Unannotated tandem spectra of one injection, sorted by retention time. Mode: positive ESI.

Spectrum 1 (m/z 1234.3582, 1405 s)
282.031 / 117;
326.027 / 244;
333.222 / 80;
341.005 / 208;
355.019 / 593;
355.933 / 93;
371.384 / 119;
429.156 / 239;
430.143 / 430;
502.749 / 256;
821.636 / 77;
969.047 / 41;
1070.844 / 83;
1073.839 / 96;
1146.698 / 242;
1147.738 / 46;
1159.702 / 81;
1169.525 / 79;
1185.992 / 956;
1199.026 / 137;
1200.250 / 999;
1218.600 / 157

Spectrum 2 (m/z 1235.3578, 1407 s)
342.171 / 188;
356.174 / 343;
429.313 / 166;
430.134 / 192;
431.109 / 110;
444.877 / 199;
504.502 / 86;
519.159 / 71;
561.379 / 288;
610.828 / 77;
616.448 / 78;
677.527 / 163;
707.612 / 177;
829.261 / 247;
1076.773 / 209;
1099.874 / 94;
1107.093 / 161;
1114.161 / 378;
1117.147 / 108;
1177.089 / 262;
1187.613 / 986;
1188.326 / 999;
1193.584 / 158;
1201.255 / 197;
1202.276 / 161;
1204.184 / 201;
1219.217 / 291;
1220.350 / 554

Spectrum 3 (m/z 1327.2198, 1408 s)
670.802 / 14;
824.756 / 12;
1011.075 / 13;
1030.262 / 12;
1189.253 / 26;
1190.893 / 143;
1202.707 / 24;
1220.976 / 30;
1239.918 / 11;
1247.205 / 12;
1277.158 / 36;
1278.455 / 292;
1279.105 / 999;
1279.727 / 35;
1292.913 / 27;
1295.031 / 98;
1296.039 / 14;
1299.171 / 11;
1310.667 / 11;
1311.319 / 75;
1312.292 / 12

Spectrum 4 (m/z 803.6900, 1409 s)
183.966 / 999;
184.950 / 190;
185.984 / 31;
784.576 / 131;
785.594 / 67

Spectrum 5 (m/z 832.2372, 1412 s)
147.065 / 153;
149.045 / 250;
167.055 / 19;
184.073 / 361;
185.077 / 30;
186.078 / 19;
207.032 / 83;
221.084 / 479;
225.043 / 136;
239.095 / 107;
266.999 / 139;
281.051 / 501;
285.010 / 145;
295.103 / 18;
299.061 / 255;
326.965 / 69;
341.017 / 289;
344.976 / 48;
355.069 / 999;
359.028 / 122;
385.272 / 20;
400.984 / 139;
415.036 / 240;
418.995 / 23;
429.088 / 71;
460.948 / 19;
489.056 / 22;
514.832 / 25

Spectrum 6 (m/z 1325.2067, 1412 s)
1012.066 / 15;
1100.280 / 26;
1114.649 / 26;
1187.422 / 32;
1188.175 / 91;
1203.813 / 12;
1217.035 / 16;
1218.105 / 61;
1237.110 / 26;
1275.462 / 243;
1276.069 / 999;
1292.095 / 219;
1293.167 / 41;
1308.125 / 76;
1310.475 / 12

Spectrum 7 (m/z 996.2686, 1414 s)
94.996 / 11;
133.050 / 12;
147.065 / 62;
149.044 / 83;
163.060 / 71;
184.794 / 11;
207.031 / 46;
207.068 / 27;
221.083 / 100;
223.063 / 28;
225.042 / 42;
237.079 / 999;
267.000 / 26;
281.051 / 172;
285.010 / 31;
299.060 / 91;
311.098 / 66;
326.966 / 26;
341.017 / 140;
355.069 / 166;
359.028 / 91;
400.985 / 31;
415.036 / 76;
429.086 / 51;
460.950 / 16;
475.000 / 22;
503.105 / 16;
518.327 / 11

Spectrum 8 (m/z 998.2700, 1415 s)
120.070 / 36;
149.044 / 80;
163.059 / 62;
188.842 / 32;
207.066 / 45;
221.084 / 111;
225.044 / 58;
237.079 / 999;
238.080 / 188;
239.075 / 131;
250.294 / 32;
266.998 / 35;
281.050 / 172;
282.052 / 43;
283.046 / 67;
299.059 / 80;
311.100 / 67;
336.289 / 33;
341.017 / 106;
342.019 / 51;
355.069 / 148;
356.071 / 38;
357.066 / 75;
359.024 / 51;
417.038 / 47;
434.378 / 32;
661.125 / 36;
888.107 / 32

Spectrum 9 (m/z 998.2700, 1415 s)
206.892 / 53;
236.955 / 999;
238.086 / 402;
238.918 / 138;
281.009 / 102;
281.994 / 64;
311.119 / 96;
312.100 / 71;
313.178 / 53;
341.023 / 97;
355.050 / 145;
356.130 / 122;
357.114 / 87;
371.238 / 87;
385.053 / 68;
415.037 / 53;
428.978 / 219;
430.021 / 113;
430.997 / 154;
445.131 / 96;
459.192 / 59;
503.016 / 103;
504.065 / 105;
505.006 / 150;
535.066 / 59;
609.195 / 54;
891.154 / 48;
965.101 / 193

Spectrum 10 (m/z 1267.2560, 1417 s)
355.101 / 191;
430.099 / 87;
504.228 / 93;
646.315 / 81;
730.024 / 100;
851.804 / 72;
982.855 / 95;
988.374 / 74;
1023.630 / 72;
1069.891 / 79;
1073.796 / 88;
1129.073 / 691;
1131.224 / 140;
1141.954 / 82;
1145.093 / 187;
1147.166 / 83;
1159.441 / 102;
1161.112 / 877;
1178.067 / 109;
1203.145 / 124;
1216.215 / 96;
1217.171 / 420;
1218.394 / 359;
1219.109 / 999;
1232.260 / 146;
1233.157 / 127;
1236.909 / 221;
1252.592 / 113

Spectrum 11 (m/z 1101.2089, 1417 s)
149.045 / 21;
163.060 / 48;
207.032 / 20;
207.069 / 51;
221.084 / 20;
223.064 / 56;
224.064 / 13;
225.043 / 23;
237.079 / 999;
238.079 / 218;
239.076 / 145;
281.051 / 28;
299.061 / 14;
311.098 / 53;
312.099 / 18;
313.095 / 14;
355.069 / 15

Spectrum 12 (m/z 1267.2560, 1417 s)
823.617 / 101;
859.254 / 47;
951.456 / 109;
1021.674 / 48;
1038.886 / 76;
1040.038 / 63;
1042.067 / 80;
1053.995 / 109;
1128.069 / 147;
1129.943 / 84;
1159.107 / 133;
1160.068 / 619;
1161.469 / 56;
1172.097 / 48;
1179.027 / 87;
1179.708 / 133;
1202.059 / 126;
1203.047 / 58;
1206.738 / 108;
1209.789 / 186;
1216.115 / 513;
1217.694 / 999;
1218.537 / 284;
1220.687 / 97;
1229.791 / 95;
1231.827 / 154;
1250.686 / 49;
1252.408 / 106

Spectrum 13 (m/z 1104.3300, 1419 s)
149.044 / 17;
163.060 / 53;
164.060 / 11;
181.071 / 13;
207.031 / 13;
207.069 / 44;
208.070 / 14;
209.065 / 15;
221.085 / 19;
223.063 / 45;
224.065 / 13;
225.058 / 24;
237.079 / 999;
238.079 / 366;
239.075 / 374;
240.076 / 61;
282.050 / 13;
283.049 / 11;
311.098 / 52;
312.097 / 14;
313.095 / 30

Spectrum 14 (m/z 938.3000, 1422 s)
149.045 / 10;
163.060 / 18;
207.033 / 12;
207.069 / 31;
221.084 / 34;
223.063 / 32;
225.043 / 13;
237.079 / 999;
238.080 / 232;
239.076 / 188;
281.051 / 18;
311.098 / 54;
312.099 / 14;
313.096 / 14;
355.069 / 12

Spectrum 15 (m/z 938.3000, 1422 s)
207.015 / 73;
208.012 / 25;
223.198 / 33;
237.047 / 999;
238.052 / 298;
239.034 / 296;
267.041 / 28;
281.071 / 34;
311.084 / 136;
312.135 / 46;
313.178 / 69;
355.049 / 74;
356.128 / 52;
371.135 / 49;
372.124 / 32;
373.100 / 47;
385.142 / 24;
386.084 / 30;
387.143 / 30;
429.048 / 23;
431.222 / 22;
445.141 / 58;
447.140 / 28;
461.137 / 38;
505.118 / 22;
535.080 / 23;
609.236 / 31;
683.178 / 36

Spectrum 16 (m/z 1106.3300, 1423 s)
237.000 / 26;
237.983 / 21;
238.972 / 25;
832.295 / 11;
833.086 / 11;
834.178 / 14;
835.190 / 22;
1055.336 / 30;
1057.012 / 999

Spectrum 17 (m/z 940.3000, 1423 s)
151.042 / 15;
163.060 / 21;
207.032 / 12;
207.069 / 33;
208.069 / 15;
209.066 / 13;
221.084 / 33;
222.083 / 11;
223.066 / 30;
224.063 / 11;
225.053 / 13;
237.079 / 999;
238.079 / 410;
239.076 / 517;
240.077 / 87;
241.072 / 23;
281.051 / 11;
282.053 / 12;
283.048 / 10;
311.097 / 42;
312.098 / 31;
313.094 / 37;
314.091 / 11;
772.971 / 10

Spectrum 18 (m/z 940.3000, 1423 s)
207.140 / 91;
208.121 / 38;
209.161 / 41;
223.123 / 36;
237.062 / 999;
238.078 / 507;
239.094 / 731;
240.088 / 162;
241.062 / 60;
285.055 / 44;
311.148 / 95;
312.172 / 105;
313.203 / 66;
355.083 / 46;
356.154 / 60;
357.093 / 48;
358.048 / 41;
371.237 / 137;
373.112 / 75;
387.188 / 36;
430.989 / 39;
447.107 / 41;
461.212 / 59;
610.048 / 39;
683.116 / 35;
685.211 / 53;
823.923 / 49;
881.750 / 43

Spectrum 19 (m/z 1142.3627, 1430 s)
532.199 / 311;
560.181 / 319;
758.128 / 337;
798.624 / 543;
835.397 / 108;
880.642 / 649;
903.337 / 793;
907.034 / 937;
966.791 / 453;
981.017 / 703;
1038.980 / 187;
1054.958 / 999;
1062.815 / 315;
1066.969 / 422;
1070.055 / 297;
1079.307 / 949;
1083.559 / 566;
1091.309 / 282;
1096.579 / 178;
1100.566 / 537;
1112.801 / 217;
1125.466 / 337

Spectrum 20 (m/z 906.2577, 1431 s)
147.066 / 208;
149.045 / 372;
167.055 / 28;
184.073 / 37;
207.032 / 181;
209.012 / 21;
221.084 / 747;
223.064 / 13;
225.043 / 280;
239.095 / 150;
266.999 / 183;
281.051 / 596;
285.010 / 200;
295.103 / 51;
299.061 / 260;
324.986 / 33;
326.965 / 70;
339.040 / 14;
341.018 / 936;
344.975 / 54;
355.070 / 999;
359.028 / 425;
400.984 / 223;
415.036 / 196;
418.995 / 41;
429.088 / 344;
475.003 / 57;
489.056 / 33

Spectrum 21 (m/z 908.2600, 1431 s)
147.065 / 304;
149.045 / 620;
207.032 / 269;
221.084 / 986;
222.085 / 243;
223.081 / 201;
225.043 / 422;
239.095 / 216;
266.999 / 237;
281.051 / 667;
282.052 / 242;
283.048 / 211;
285.009 / 197;
299.061 / 291;
341.017 / 960;
342.018 / 432;
343.015 / 509;
355.069 / 999;
356.070 / 483;
357.067 / 518;
359.028 / 419;
360.029 / 224;
361.025 / 277;
400.984 / 174;
415.036 / 157;
429.088 / 269;
430.089 / 154;
431.086 / 217

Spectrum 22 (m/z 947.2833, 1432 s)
533.477 / 110;
552.048 / 101;
577.449 / 119;
589.601 / 107;
603.590 / 164;
641.203 / 90;
663.718 / 147;
708.620 / 153;
722.482 / 101;
737.643 / 82;
806.598 / 220;
808.760 / 400;
811.723 / 153;
851.515 / 121;
861.718 / 211;
864.716 / 433;
887.707 / 119;
888.458 / 421;
889.491 / 999;
896.848 / 117;
897.633 / 542;
904.614 / 145;
908.921 / 412;
911.552 / 725;
917.762 / 153;
919.586 / 88;
922.608 / 460;
929.577 / 689

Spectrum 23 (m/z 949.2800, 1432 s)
429.215 / 288;
519.332 / 75;
733.521 / 120;
804.571 / 52;
808.247 / 53;
863.644 / 999;
864.579 / 65;
866.550 / 56;
867.595 / 59;
885.207 / 44;
889.558 / 170;
890.528 / 329;
891.604 / 92;
906.605 / 128;
912.476 / 335;
929.363 / 73;
930.739 / 102;
933.385 / 315

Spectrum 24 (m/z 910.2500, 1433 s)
147.065 / 352;
149.045 / 633;
207.032 / 245;
221.084 / 999;
222.085 / 330;
223.080 / 528;
225.043 / 400;
227.039 / 210;
281.051 / 596;
282.051 / 324;
283.048 / 490;
285.009 / 220;
299.061 / 266;
301.058 / 222;
341.017 / 713;
342.018 / 569;
343.015 / 908;
344.015 / 276;
355.069 / 711;
356.070 / 590;
357.067 / 940;
358.068 / 359;
359.029 / 383;
360.028 / 216;
361.025 / 390;
402.981 / 186;
417.033 / 233;
431.086 / 328

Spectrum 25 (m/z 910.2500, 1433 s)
221.002 / 35;
266.971 / 53;
267.922 / 32;
268.946 / 55;
281.067 / 77;
281.961 / 48;
282.975 / 87;
283.984 / 36;
284.971 / 33;
326.992 / 36;
340.941 / 133;
341.944 / 158;
342.935 / 250;
343.916 / 88;
344.990 / 62;
354.981 / 323;
355.984 / 310;
357.000 / 500;
358.020 / 189;
358.995 / 120;
429.020 / 365;
430.014 / 483;
431.008 / 999;
431.995 / 449;
433.015 / 317;
505.051 / 49;
506.114 / 33;
893.091 / 61

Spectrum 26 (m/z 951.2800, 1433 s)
281.081 / 138;
342.981 / 114;
401.013 / 495;
429.323 / 350;
475.991 / 422;
485.221 / 132;
549.576 / 176;
572.410 / 226;
575.604 / 513;
577.503 / 297;
835.716 / 776;
847.255 / 238;
863.251 / 930;
864.019 / 876;
864.722 / 999;
866.660 / 860;
874.215 / 531;
890.748 / 292;
891.696 / 387;
892.809 / 668;
893.752 / 521;
905.795 / 655;
910.903 / 461;
913.623 / 240;
915.001 / 183;
922.904 / 203;
932.554 / 335

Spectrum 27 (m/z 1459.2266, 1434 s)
1086.072 / 16;
1145.732 / 31;
1159.072 / 56;
1159.891 / 60;
1172.907 / 18;
1173.945 / 86;
1191.883 / 20;
1232.931 / 23;
1233.875 / 100;
1247.013 / 76;
1247.867 / 300;
1248.730 / 23;
1261.037 / 31;
1261.899 / 92;
1320.916 / 60;
1321.990 / 299;
1335.037 / 220;
1336.041 / 999;
1342.096 / 18;
1350.988 / 28;
1352.005 / 334;
1353.715 / 16;
1409.351 / 50;
1410.047 / 480;
1422.830 / 50;
1423.994 / 349;
1425.932 / 143;
1442.059 / 42

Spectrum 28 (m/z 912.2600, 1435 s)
266.975 / 62;
268.923 / 106;
269.875 / 63;
280.942 / 82;
281.981 / 61;
282.955 / 143;
283.945 / 78;
340.937 / 124;
341.939 / 136;
342.935 / 300;
343.915 / 205;
344.907 / 179;
354.975 / 219;
355.999 / 280;
356.981 / 544;
357.966 / 372;
358.964 / 340;
359.998 / 115;
360.951 / 77;
428.980 / 250;
430.005 / 401;
430.973 / 999;
431.992 / 853;
432.991 / 924;
433.993 / 324;
434.974 / 136;
506.017 / 70;
895.091 / 88

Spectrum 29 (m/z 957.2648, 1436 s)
95.009 / 28;
109.004 / 30;
112.956 / 34;
176.144 / 32;
222.075 / 33;
252.268 / 91;
264.268 / 999;
265.272 / 114;
282.279 / 91;
410.078 / 32;
442.393 / 33;
477.061 / 33;
477.904 / 28;
602.628 / 36;
616.628 / 35;
632.636 / 52;
654.613 / 38;
685.167 / 35;
738.612 / 33;
860.702 / 27;
875.888 / 33;
880.062 / 29

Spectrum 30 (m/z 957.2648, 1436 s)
264.191 / 699;
265.210 / 134;
345.076 / 31;
368.454 / 89;
434.085 / 30;
614.604 / 999;
615.675 / 405;
616.752 / 161;
617.660 / 138;
632.622 / 733;
633.641 / 319;
714.448 / 37;
794.694 / 97;
795.682 / 32;
825.789 / 30;
837.637 / 465;
838.647 / 357;
839.738 / 174;
840.819 / 31;
841.735 / 48;
854.532 / 32;
897.635 / 87;
908.346 / 30;
910.852 / 89;
911.820 / 62;
921.808 / 36;
938.801 / 139;
939.768 / 74

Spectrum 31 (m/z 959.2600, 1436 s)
264.222 / 104;
389.156 / 104;
615.592 / 209;
616.725 / 436;
617.704 / 275;
634.626 / 107;
656.626 / 180;
693.489 / 119;
737.009 / 176;
810.650 / 98;
823.944 / 111;
838.789 / 612;
839.766 / 269;
840.727 / 394;
841.551 / 118;
869.770 / 133;
876.931 / 128;
896.355 / 328;
898.770 / 101;
899.661 / 674;
900.448 / 98;
912.637 / 386;
913.794 / 172;
916.306 / 127;
918.591 / 291;
923.610 / 114;
940.854 / 508;
941.812 / 999

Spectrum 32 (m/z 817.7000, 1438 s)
184.008 / 999;
185.003 / 273;
186.002 / 85;
798.760 / 13;
799.639 / 220

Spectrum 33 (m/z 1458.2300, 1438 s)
1025.013 / 29;
1070.788 / 12;
1084.955 / 36;
1099.064 / 13;
1144.979 / 29;
1158.962 / 87;
1173.076 / 60;
1232.866 / 133;
1246.896 / 434;
1261.165 / 65;
1320.915 / 375;
1334.921 / 999;
1335.626 / 12;
1336.923 / 23;
1350.333 / 53;
1351.165 / 167;
1369.837 / 40;
1409.011 / 285;
1422.915 / 137;
1423.544 / 11;
1424.947 / 89;
1441.110 / 34;
1458.237 / 13

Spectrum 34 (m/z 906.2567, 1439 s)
147.065 / 205;
149.045 / 404;
167.056 / 21;
184.073 / 48;
207.032 / 217;
209.013 / 19;
221.084 / 800;
223.065 / 17;
225.043 / 285;
239.095 / 171;
266.998 / 174;
281.051 / 598;
285.009 / 199;
295.103 / 52;
299.061 / 304;
324.990 / 28;
326.965 / 78;
341.017 / 972;
344.976 / 64;
355.069 / 999;
359.028 / 445;
400.984 / 205;
415.036 / 210;
418.996 / 40;
429.088 / 303;
433.329 / 16;
475.003 / 55;
489.056 / 33

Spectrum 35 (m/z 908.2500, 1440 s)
147.065 / 330;
149.044 / 630;
207.031 / 187;
221.084 / 999;
222.084 / 196;
223.080 / 223;
225.042 / 435;
239.095 / 261;
266.999 / 211;
281.050 / 646;
282.052 / 265;
283.047 / 183;
285.009 / 213;
299.061 / 328;
341.017 / 989;
342.017 / 370;
343.014 / 516;
355.069 / 976;
356.070 / 491;
357.067 / 524;
359.029 / 514;
360.028 / 180;
361.025 / 220;
400.984 / 165;
402.979 / 135;
415.036 / 205;
429.087 / 207;
431.086 / 262

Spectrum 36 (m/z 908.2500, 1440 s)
221.058 / 73;
222.994 / 30;
253.042 / 24;
267.013 / 110;
267.976 / 26;
269.023 / 42;
281.060 / 145;
282.009 / 32;
283.096 / 80;
285.097 / 20;
286.134 / 27;
324.940 / 41;
327.001 / 43;
340.975 / 286;
341.958 / 235;
342.949 / 183;
355.007 / 615;
356.110 / 321;
356.978 / 284;
359.001 / 52;
360.425 / 30;
429.017 / 999;
430.040 / 653;
431.003 / 802;
503.099 / 51;
505.083 / 72;
579.162 / 26;
891.005 / 98

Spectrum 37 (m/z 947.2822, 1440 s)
598.074 / 521;
609.074 / 286;
645.792 / 999;
815.599 / 292;
840.325 / 214;
855.734 / 210;
864.673 / 130;
911.724 / 234;
928.917 / 148

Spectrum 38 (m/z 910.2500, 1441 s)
147.065 / 307;
149.045 / 626;
151.041 / 171;
207.033 / 193;
221.084 / 893;
222.084 / 308;
223.080 / 452;
225.042 / 330;
239.094 / 173;
281.051 / 516;
282.052 / 267;
283.048 / 321;
285.008 / 163;
299.062 / 284;
301.059 / 215;
341.017 / 600;
342.018 / 432;
343.015 / 816;
344.015 / 224;
355.069 / 523;
356.070 / 560;
357.067 / 999;
358.068 / 365;
359.031 / 280;
360.030 / 185;
361.025 / 417;
402.982 / 175;
431.085 / 332

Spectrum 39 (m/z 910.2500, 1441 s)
221.042 / 36;
251.005 / 53;
267.028 / 50;
267.936 / 67;
269.011 / 50;
281.051 / 118;
282.053 / 64;
283.049 / 99;
285.066 / 44;
328.014 / 40;
340.994 / 163;
342.060 / 121;
342.943 / 205;
343.990 / 96;
344.997 / 41;
355.087 / 299;
356.000 / 286;
357.068 / 525;
358.041 / 210;
358.987 / 107;
428.980 / 352;
430.005 / 394;
431.011 / 999;
432.005 / 452;
433.087 / 438;
504.945 / 51;
891.816 / 39;
892.948 / 125

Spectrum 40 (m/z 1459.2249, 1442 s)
627.474 / 48;
862.805 / 87;
864.883 / 84;
892.880 / 38;
980.865 / 67;
1026.778 / 89;
1041.143 / 79;
1054.876 / 137;
1057.698 / 74;
1086.957 / 81;
1146.975 / 59;
1159.809 / 46;
1160.851 / 36;
1233.780 / 54;
1234.871 / 415;
1246.973 / 69;
1247.786 / 84;
1248.906 / 218;
1262.920 / 302;
1322.858 / 726;
1335.262 / 40;
1336.972 / 999;
1353.083 / 67;
1410.977 / 691;
1425.088 / 244;
1426.755 / 390;
1427.430 / 44;
1443.058 / 124

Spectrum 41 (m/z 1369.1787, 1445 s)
1071.836 / 16;
1085.930 / 18;
1159.912 / 36;
1174.025 / 54;
1246.947 / 35;
1247.932 / 300;
1262.056 / 26;
1335.401 / 204;
1336.019 / 999;
1336.765 / 31;
1352.067 / 60

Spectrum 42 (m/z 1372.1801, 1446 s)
1162.820 / 65;
1174.838 / 15;
1176.168 / 13;
1176.960 / 24;
1249.069 / 20;
1250.092 / 55;
1250.831 / 245;
1265.098 / 23;
1338.053 / 119;
1338.919 / 999;
1339.691 / 13;
1354.788 / 64

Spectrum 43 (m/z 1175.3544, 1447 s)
110.879 / 35;
134.836 / 27;
163.059 / 43;
207.041 / 30;
207.069 / 53;
212.003 / 36;
225.980 / 28;
228.159 / 28;
237.079 / 999;
238.080 / 146;
239.075 / 126;
240.824 / 29;
267.931 / 36;
269.046 / 30;
283.882 / 33;
301.030 / 29;
311.097 / 48;
470.164 / 28;
527.615 / 30;
603.110 / 29;
716.887 / 30;
892.425 / 39;
946.761 / 31;
1052.491 / 28;
1158.072 / 30

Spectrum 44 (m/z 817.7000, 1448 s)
184.034 / 999;
185.035 / 296;
186.025 / 93;
799.697 / 266

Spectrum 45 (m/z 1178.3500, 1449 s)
109.124 / 50;
117.073 / 59;
163.115 / 67;
218.249 / 60;
237.079 / 999;
238.079 / 323;
239.075 / 253;
260.989 / 57;
314.346 / 60;
333.263 / 72;
486.140 / 63;
699.114 / 57;
732.615 / 74;
811.519 / 74;
948.660 / 67

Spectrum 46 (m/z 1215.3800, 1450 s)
651.495 / 445;
681.676 / 544;
838.669 / 355;
965.172 / 254;
1048.760 / 265;
1051.528 / 631;
1053.311 / 481;
1125.081 / 554;
1155.800 / 470;
1195.580 / 554;
1197.888 / 999;
1200.850 / 576

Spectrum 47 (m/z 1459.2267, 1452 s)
729.968 / 74;
743.043 / 63;
792.459 / 142;
1086.965 / 92;
1090.708 / 68;
1146.830 / 388;
1160.970 / 383;
1184.733 / 81;
1233.956 / 254;
1234.894 / 573;
1248.053 / 252;
1248.897 / 326;
1321.995 / 123;
1322.959 / 965;
1335.357 / 96;
1336.858 / 652;
1352.114 / 83;
1353.029 / 368;
1369.771 / 72;
1410.169 / 170;
1411.024 / 574;
1411.688 / 61;
1423.981 / 204;
1424.977 / 999;
1426.085 / 117;
1426.982 / 205;
1441.136 / 76;
1443.133 / 119

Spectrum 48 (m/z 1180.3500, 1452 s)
907.049 / 45;
908.318 / 26;
909.214 / 26;
1117.026 / 14;
1129.505 / 53;
1130.984 / 999

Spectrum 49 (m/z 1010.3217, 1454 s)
207.088 / 30;
221.143 / 14;
223.057 / 11;
237.063 / 999;
237.845 / 26;
267.098 / 27;
281.098 / 39;
295.231 / 15;
311.134 / 162;
341.058 / 49;
355.049 / 111;
371.111 / 82;
385.086 / 61;
429.139 / 65;
445.066 / 58;
459.167 / 64;
503.109 / 23;
519.078 / 34;
533.129 / 32;
607.193 / 63;
681.139 / 27;
755.111 / 27;
829.178 / 25;
903.324 / 18;
977.199 / 10

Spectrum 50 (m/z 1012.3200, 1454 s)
97.094 / 13;
97.856 / 12;
154.829 / 10;
207.067 / 29;
221.084 / 28;
223.064 / 41;
225.043 / 19;
234.184 / 10;
237.079 / 999;
238.079 / 203;
239.076 / 152;
281.051 / 19;
299.974 / 10;
305.194 / 11;
311.097 / 41;
312.099 / 18;
600.730 / 11;
670.517 / 12;
685.437 / 11

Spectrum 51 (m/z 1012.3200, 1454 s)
237.024 / 999;
238.015 / 337;
239.057 / 191;
267.087 / 27;
281.124 / 74;
295.167 / 35;
311.089 / 130;
312.113 / 29;
343.036 / 26;
354.992 / 105;
356.101 / 59;
357.080 / 25;
371.024 / 49;
372.132 / 40;
373.113 / 28;
385.182 / 54;
430.015 / 30;
446.139 / 32;
459.162 / 56;
460.058 / 37;
461.188 / 34;
502.920 / 31;
532.943 / 30;
607.175 / 55;
609.152 / 37;
683.104 / 24;
757.007 / 38;
830.909 / 32

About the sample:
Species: Homo sapiens
Instrument: LTQ Velos ETD
Study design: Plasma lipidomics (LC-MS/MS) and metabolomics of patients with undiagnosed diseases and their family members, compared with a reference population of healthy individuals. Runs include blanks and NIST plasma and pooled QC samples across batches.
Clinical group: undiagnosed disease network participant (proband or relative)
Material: blood plasma
Method: LC-MS/MS lipidomics, positive mode
Dataset: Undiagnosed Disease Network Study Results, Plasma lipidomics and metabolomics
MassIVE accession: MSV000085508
